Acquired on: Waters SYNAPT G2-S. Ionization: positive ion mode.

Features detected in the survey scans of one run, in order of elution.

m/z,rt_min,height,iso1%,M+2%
186.060,0.07,6.4e1,-,-
161.096,0.07,1.7e2,-,-
183.114,0.08,3.3e2,-,-
140.003,0.08,1.1e2,-,-
450.025,0.08,1.0e2,-,-
199.180,0.09,1.0e2,-,-
177.127,0.10,1.5e2,-,-
171.149,0.11,3.6e2,-,-
150.112,0.12,2.0e2,-,-
159.118,0.12,1.0e2,-,-
281.098,0.13,1.3e2,-,-
150.114,0.14,3.1e2,-,-
197.129,0.14,2.3e2,-,-
222.111,0.14,1.5e2,-,-
450.024,0.15,8.4e1,-,-
139.051,0.15,1.4e2,-,-
413.266,0.16,1.6e2,-,-
384.563,0.16,3.0e2,52,-
790.103,0.16,1.4e2,-,-
159.059,0.17,2.3e2,-,-
381.078,0.18,7.6e1,-,-
157.045,0.20,1.4e2,-,-
768.111,0.20,9.4e1,-,-
126.079,0.20,8.9e1,-,-
186.914,0.20,8.7e1,-,-
195.119,0.21,1.6e2,-,-
157.043,0.22,3.2e2,-,-
182.190,0.22,8.6e1,-,-
152.056,0.22,6.6e1,-,-
768.126,0.22,2.7e2,-,-
759.227,0.22,8.9e1,-,-
405.572,0.25,9.0e1,-,-
391.284,0.25,4.6e1,-,-
191.143,0.26,9.3e1,-,-
149.023,0.26,2.3e2,-,-
142.099,0.26,1.3e2,-,-
135.045,0.27,1.1e2,-,-
199.181,0.29,2.5e2,-,-
171.149,0.30,2.9e2,-,-
413.267,0.30,2.0e2,-,-
